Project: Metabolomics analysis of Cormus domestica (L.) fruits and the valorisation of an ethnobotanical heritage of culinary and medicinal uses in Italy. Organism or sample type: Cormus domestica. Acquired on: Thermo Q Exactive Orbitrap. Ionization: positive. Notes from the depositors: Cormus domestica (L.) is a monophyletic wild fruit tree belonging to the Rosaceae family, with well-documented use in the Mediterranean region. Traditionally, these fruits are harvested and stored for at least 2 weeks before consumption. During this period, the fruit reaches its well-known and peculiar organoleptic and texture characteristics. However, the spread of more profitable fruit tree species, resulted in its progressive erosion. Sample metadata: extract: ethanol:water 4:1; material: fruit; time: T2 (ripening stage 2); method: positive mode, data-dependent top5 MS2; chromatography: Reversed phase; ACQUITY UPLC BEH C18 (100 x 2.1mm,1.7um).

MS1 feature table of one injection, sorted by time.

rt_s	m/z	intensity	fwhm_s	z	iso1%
330	327.1777	8.1e5	13	-	-
330	261.0338	7.3e5	3	-	-
330	342.0601	6.9e5	3	-	-
330	129.1272	6.6e5	6	-	-
331	389.1780	4.2e6	4	-	-
331	205.1433	3.1e6	3	-	-
331	301.0342	2.6e6	8	1	18
331	232.1542	2.0e6	4	-	-
331	482.2594	1.3e6	3	-	-
331	141.1272	1.2e6	3	-	-
331	439.1937	1.1e6	3	-	-
331	267.1589	1.1e6	4	-	-
331	361.1642	9.2e5	3	-	-
331	485.0679	7.9e5	3	-	-
332	260.1856	4.2e6	4	1	14
332	289.1645	2.8e6	3	-	-
332	635.2521	1.7e6	3	-	-
332	215.1279	1.3e6	4	-	-
332	207.0987	1.2e6	14	-	-
332	307.1515	7.7e5	10	-	-
332	281.1359	1.7e6	7	-	-
332	441.2094	1.6e6	3	-	-
332	167.1067	1.3e6	5	-	-
333	345.1519	4.8e6	4	-	-
333	325.0572	2.5e6	5	-	-
333	457.1678	2.5e6	3	-	-
333	387.1988	2.1e6	15	1	16
333	334.0626	1.8e6	3	-	-
333	263.1261	1.8e6	6	-	-
333	630.1340	1.6e6	3	-	-
333	286.2012	1.3e6	3	-	-
333	258.1699	1.3e6	4	-	-
333	569.3139	1.2e6	3	-	-
333	299.1829	1.0e6	9	-	-
333	597.2305	9.7e5	6	-	-
333	397.1832	8.9e5	15	-	-
333	70.3482	7.7e5	3	-	-
333	341.0705	7.1e5	3	-	-
333	649.1163	6.6e5	3	-	-
333	304.2117	6.6e5	7	-	-
